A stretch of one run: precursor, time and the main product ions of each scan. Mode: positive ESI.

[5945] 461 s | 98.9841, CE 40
m/z: 71.0492 80.9735 82.0287 83.9311 98.9841
Rel. Int.: 1 1 3 1 100

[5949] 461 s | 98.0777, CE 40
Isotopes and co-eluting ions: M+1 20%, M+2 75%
m/z: 70.0552 70.0651 81.0446 98.0776
Rel. Int.: 8 3 5 100

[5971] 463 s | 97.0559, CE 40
m/z: 55.0545 69.0334 69.0698 79.0453 79.0542 97.0559
Rel. Int.: 4 3 3 4 6 100

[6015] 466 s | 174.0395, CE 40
m/z: 83.0586 98.0776 101.0691 111.0810 116.0880 127.0758 129.0913 130.0674 145.0863 156.0741
Rel. Int.: 2 10 40 4 3 44 2 100 2 22

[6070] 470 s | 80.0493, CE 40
m/z: 50.8088 50.8406 54.1060 60.8596 64.9413 67.8869 80.0493
Rel. Int.: 1 1 1 1 1 1 100

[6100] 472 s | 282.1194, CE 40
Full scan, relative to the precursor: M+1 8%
m/z: 150.0772 282.1182
Rel. Int.: 100 9

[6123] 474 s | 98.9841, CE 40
m/z: 71.0490 81.0699 82.0286 98.9840
Rel. Int.: 5 3 9 100

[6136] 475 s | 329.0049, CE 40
m/z: 91.0538 98.9840 174.9927 176.9882
Rel. Int.: 2 100 11 4

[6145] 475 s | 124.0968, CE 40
m/z: 77.0911 83.0602 107.0601
Rel. Int.: 17 100 17

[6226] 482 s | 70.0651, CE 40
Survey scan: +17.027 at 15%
m/z: 68.0494 70.0651
Rel. Int.: 1 100

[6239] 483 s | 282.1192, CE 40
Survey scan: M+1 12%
m/z: 150.0773 282.1191
Rel. Int.: 100 11

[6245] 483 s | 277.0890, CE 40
m/z: 234.1935 235.1886 258.9201 277.0890
Rel. Int.: 6 12 8 100

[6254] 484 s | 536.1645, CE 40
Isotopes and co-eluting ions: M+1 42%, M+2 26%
m/z: 73.0467 91.0571 149.0447 167.0549 225.0424 239.0942 266.9977 281.0525 283.0313 299.0612 344.9766 359.0252 415.0362 503.1075
Rel. Int.: 33 28 29 35 11 11 9 13 12 100 29 9 20 14

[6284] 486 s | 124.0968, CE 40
m/z: 60.0776 83.0602 107.0601
Rel. Int.: 10 100 14

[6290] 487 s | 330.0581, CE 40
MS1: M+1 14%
m/z: 81.9245 91.0541 98.9840 116.0706 144.0029 231.8613 284.0414 327.3776 330.0603
Rel. Int.: 23 43 83 55 22 32 23 21 100

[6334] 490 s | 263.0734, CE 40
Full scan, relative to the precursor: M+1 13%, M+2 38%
m/z: 72.0003 85.0285 118.0797 263.0735
Rel. Int.: 1 3 2 100

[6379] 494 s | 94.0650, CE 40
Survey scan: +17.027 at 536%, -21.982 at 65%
m/z: 61.1271 70.1805 94.0650
Rel. Int.: 2 1 100

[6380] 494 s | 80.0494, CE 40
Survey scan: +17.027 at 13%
m/z: 53.0386 72.1786 78.4310 80.0493
Rel. Int.: 1 1 1 100

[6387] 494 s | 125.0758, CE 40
m/z: 60.0566 64.9789 78.0671 79.0542 84.0443 97.0648 107.0661 107.0854
Rel. Int.: 14 3 28 3 100 2 7 2

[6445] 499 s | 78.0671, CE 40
m/z: 60.0437 60.0567 72.5384 73.0656 78.0671
Rel. Int.: 44 83 2 2 100

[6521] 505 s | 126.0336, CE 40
m/z: 108.0113 108.9952
Rel. Int.: 100 4

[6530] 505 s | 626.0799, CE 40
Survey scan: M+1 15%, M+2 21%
m/z: 108.0111 126.0219 251.0365 376.0495
Rel. Int.: 4 100 31 5

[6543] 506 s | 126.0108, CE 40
m/z: 108.0113 108.9952
Rel. Int.: 100 4

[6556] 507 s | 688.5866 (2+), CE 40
m/z: 108.0113 126.0218 251.0071 251.0363 376.0500 501.0634 626.0810 751.0977
Rel. Int.: 4 100 2 44 7 9 18 6

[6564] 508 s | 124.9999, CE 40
m/z: 60.0567 78.0671 84.0444 89.0545 96.8606 98.9840 107.0653 108.0112 124.9998
Rel. Int.: 52 100 16 5 3 6 27 2 9

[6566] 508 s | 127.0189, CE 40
m/z: 72.0719 81.0697 109.0155
Rel. Int.: 3 7 100

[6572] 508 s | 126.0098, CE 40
m/z: 84.8937 108.0112 108.9954
Rel. Int.: 2 100 4

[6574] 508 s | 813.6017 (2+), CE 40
m/z: 126.0219 228.8237 251.0365 252.0382 376.0509 501.0664 626.0800 751.0951 876.1077
Rel. Int.: 100 3 58 2 19 9 10 19 10

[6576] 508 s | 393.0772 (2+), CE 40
m/z: 76.9410 81.1056 126.0219 135.6545 154.1096 180.1421 227.9779 228.0047 251.0360 304.2955 317.9344 363.8945 465.4915 465.5659
Rel. Int.: 5 6 100 5 5 5 9 18 29 7 5 5 6 5

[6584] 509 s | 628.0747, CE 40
m/z: 108.0113 126.0218 128.0175 128.0270 251.0361 252.0378 253.0317 376.0555 378.0478
Rel. Int.: 3 100 23 3 23 3 12 3 4

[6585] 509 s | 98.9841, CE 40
m/z: 71.0488 73.9985 82.0287 98.9841
Rel. Int.: 1 1 3 100

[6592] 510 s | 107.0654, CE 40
m/z: 60.0567 79.0542 91.0541 105.0701 107.0658
Rel. Int.: 100 9 25 8 16

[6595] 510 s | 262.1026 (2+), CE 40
m/z: 60.0809 71.0729 86.0963 104.1068 124.9997 169.0064 184.0732 185.1015 225.0322 240.0988 258.1098 266.0959 283.1093 284.1061
Rel. Int.: 11 7 63 100 26 8 25 22 9 15 17 24 8 56

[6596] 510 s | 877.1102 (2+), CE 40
m/z: 126.0218 127.0261 128.0175 251.0362 252.0385 253.0323 376.0504 377.0536 501.0655 502.0664 626.0806 627.0856 751.0933 753.0901
Rel. Int.: 100 4 4 63 10 5 19 3 17 10 5 3 8 4

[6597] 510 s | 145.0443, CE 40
m/z: 62.9291 103.9553 121.9660 128.0173 131.9614
Rel. Int.: 27 10 100 2 4

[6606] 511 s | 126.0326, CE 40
m/z: 82.1031 86.0952 108.0112 108.9954
Rel. Int.: 3 4 100 4

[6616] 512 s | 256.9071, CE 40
m/z: 104.1067 212.0944 247.8463
Rel. Int.: 100 93 34

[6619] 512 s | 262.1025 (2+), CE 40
m/z: 60.0809 86.0963 87.0998 104.1068 105.1103 124.9998 184.0732 185.1013 225.0328 240.0997 258.1097 262.1039 266.0959 284.1060
Rel. Int.: 11 57 7 100 8 29 19 31 8 17 15 8 42 38

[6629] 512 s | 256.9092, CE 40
m/z: 92.8744 104.1068 212.0957 221.0874
Rel. Int.: 28 100 52 35

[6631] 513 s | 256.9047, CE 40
m/z: 56.9375 104.1070 212.0964
Rel. Int.: 19 100 30

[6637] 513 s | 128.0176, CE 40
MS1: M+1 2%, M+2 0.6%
m/z: 60.0444 69.0698 110.0072 110.9913 128.0174
Rel. Int.: 3 4 49 3 100

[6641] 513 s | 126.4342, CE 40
m/z: 87.9133 104.0642 108.0112 108.9941
Rel. Int.: 6 6 100 8

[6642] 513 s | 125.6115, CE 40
m/z: 105.0873 108.0112 108.9955
Rel. Int.: 4 100 6

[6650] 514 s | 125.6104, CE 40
m/z: 50.5039 58.3611 75.9123 108.0113 122.1720
Rel. Int.: 5 4 5 100 5

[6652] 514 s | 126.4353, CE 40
m/z: 80.9931 108.0112 113.0518
Rel. Int.: 8 100 9

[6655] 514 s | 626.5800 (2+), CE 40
m/z: 108.0110 126.0219 226.9606 251.0363 376.0509 501.0647
Rel. Int.: 3 100 2 44 12 2

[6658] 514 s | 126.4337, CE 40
m/z: 66.2643 70.6640 97.2088 100.7536 108.0113 108.9957
Rel. Int.: 5 5 6 5 100 7

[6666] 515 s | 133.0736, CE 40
m/z: 86.0599 87.0633 88.0585 90.0549 91.0581 105.0697 115.0698
Rel. Int.: 3 6 4 57 100 4 3

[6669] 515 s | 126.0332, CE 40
m/z: 76.9752 108.0112 108.9952
Rel. Int.: 4 100 8

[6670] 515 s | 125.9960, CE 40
m/z: 60.0653 108.0111 108.9954
Rel. Int.: 4 100 5

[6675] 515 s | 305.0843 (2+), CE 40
m/z: 71.0730 86.0963 125.0002 166.5311 184.0729 218.5752 228.9536 233.6062 284.1064 296.0797 305.0842 309.9990 310.9959 344.0724
Rel. Int.: 16 100 17 14 18 9 20 9 24 15 76 9 10 32

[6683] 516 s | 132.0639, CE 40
m/z: 86.0599 87.0552 90.0549 114.0658
Rel. Int.: 3 4 100 3

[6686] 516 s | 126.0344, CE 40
m/z: 57.0508 64.0299 108.0113 108.9956
Rel. Int.: 3 3 100 6

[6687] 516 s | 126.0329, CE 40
m/z: 50.1297 51.1181 56.5375 108.0113 108.9951 110.4067
Rel. Int.: 3 3 4 100 8 4

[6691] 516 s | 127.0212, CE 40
m/z: 55.0326 74.1030 81.0699 109.0155 109.9992 127.0247
Rel. Int.: 2 2 2 42 2 100

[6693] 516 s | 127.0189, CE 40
m/z: 81.0698 108.0112 109.0157 109.9993
Rel. Int.: 2 4 100 7

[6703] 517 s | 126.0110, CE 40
m/z: 84.5360 87.6383 108.0113 108.9952 122.7687
Rel. Int.: 3 3 100 4 3

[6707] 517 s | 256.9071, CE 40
m/z: 104.1070 132.0658 163.8213 232.9144 232.9709
Rel. Int.: 100 85 64 73 59

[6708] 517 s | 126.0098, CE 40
m/z: 108.0113 108.9952
Rel. Int.: 100 5

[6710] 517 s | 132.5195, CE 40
m/z: 87.0551 90.0549 91.0583 114.0659
Rel. Int.: 4 100 3 2

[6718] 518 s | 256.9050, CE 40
m/z: 99.9653 104.1068 114.1357 150.9231
Rel. Int.: 61 100 62 64

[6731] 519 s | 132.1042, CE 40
m/z: 87.0551 90.0549 114.0661
Rel. Int.: 5 100 3

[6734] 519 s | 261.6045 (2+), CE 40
m/z: 60.0808 86.0963 104.1068 105.1103 107.1144 124.9997 127.0039 184.0734 185.1016 240.0994 258.1099 266.0949 283.1092 284.1062
Rel. Int.: 9 45 100 46 9 22 10 18 13 10 13 13 15 26

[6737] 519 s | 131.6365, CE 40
m/z: 87.0553 90.0549 114.0658
Rel. Int.: 4 100 3

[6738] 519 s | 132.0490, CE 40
m/z: 87.0553 90.0549 114.0663
Rel. Int.: 4 100 3

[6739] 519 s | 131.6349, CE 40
m/z: 87.0552 90.0548 114.0658
Rel. Int.: 4 100 3

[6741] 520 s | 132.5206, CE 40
m/z: 87.0552 90.0549 114.0660
Rel. Int.: 4 100 3

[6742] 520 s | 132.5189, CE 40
m/z: 87.0552 90.0549 114.0662 115.0502
Rel. Int.: 5 100 3 2

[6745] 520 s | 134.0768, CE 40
m/z: 91.0581 92.0591 117.0541
Rel. Int.: 15 100 2

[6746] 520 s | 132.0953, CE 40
m/z: 87.0552 90.0548 114.0659
Rel. Int.: 4 100 3

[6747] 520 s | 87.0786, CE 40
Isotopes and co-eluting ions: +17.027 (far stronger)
m/z: 51.8030 62.6232
Rel. Int.: 100 94

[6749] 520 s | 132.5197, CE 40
m/z: 87.0552 90.0549 114.0661
Rel. Int.: 4 100 3

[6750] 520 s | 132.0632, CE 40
m/z: 87.0552 90.0549 114.0660
Rel. Int.: 4 100 3

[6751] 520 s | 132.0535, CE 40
m/z: 87.0552 90.0548 114.0661 115.0502
Rel. Int.: 4 100 3 2

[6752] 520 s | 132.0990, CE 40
m/z: 87.0553 90.0549 114.0661
Rel. Int.: 4 100 3

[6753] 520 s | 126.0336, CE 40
m/z: 79.0901 85.9394 100.0027 108.0112 108.9955
Rel. Int.: 3 3 3 100 7

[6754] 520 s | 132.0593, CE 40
m/z: 87.0552 90.0549 114.0661
Rel. Int.: 5 100 3

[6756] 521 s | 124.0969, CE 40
m/z: 60.0721 83.0603 107.0603
Rel. Int.: 6 100 14

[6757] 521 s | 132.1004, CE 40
m/z: 87.0552 90.0549 114.0662
Rel. Int.: 4 100 3

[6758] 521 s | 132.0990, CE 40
m/z: 87.0552 90.0549 114.0662
Rel. Int.: 4 100 3

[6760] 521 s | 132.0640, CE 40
m/z: 87.0553 90.0549 114.0662 115.0503
Rel. Int.: 4 100 3 2

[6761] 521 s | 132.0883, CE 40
m/z: 87.0552 90.0549 114.0661
Rel. Int.: 4 100 3

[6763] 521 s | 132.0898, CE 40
m/z: 87.0553 90.0549 114.0661
Rel. Int.: 4 100 3

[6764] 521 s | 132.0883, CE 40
m/z: 87.0552 90.0549 114.0662
Rel. Int.: 4 100 3

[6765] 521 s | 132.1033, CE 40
m/z: 87.0553 90.0549 114.0661
Rel. Int.: 4 100 3

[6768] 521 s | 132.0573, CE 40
m/z: 87.0552 90.0549 114.0659
Rel. Int.: 5 100 3

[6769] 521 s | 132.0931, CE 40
m/z: 87.0553 90.0549 114.0660
Rel. Int.: 4 100 3

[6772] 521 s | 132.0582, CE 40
m/z: 87.0552 90.0549 114.0661
Rel. Int.: 4 100 3

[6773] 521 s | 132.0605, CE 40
m/z: 87.0552 90.0549 114.0663
Rel. Int.: 4 100 3

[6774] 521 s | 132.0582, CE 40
m/z: 87.0552 90.0549 114.0661
Rel. Int.: 5 100 3

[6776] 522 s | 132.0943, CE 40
m/z: 87.0552 90.0549 114.0662
Rel. Int.: 4 100 3

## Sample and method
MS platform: Thermo Q Exactive HF-X Orbitrap
This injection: method: data-dependent MS/MS, positive mode; run type: pooled QC; material: Brain; chromatography: HILIC; SeQuant ZIC- pHILIC (150 x 2.1mm,5um)
Title: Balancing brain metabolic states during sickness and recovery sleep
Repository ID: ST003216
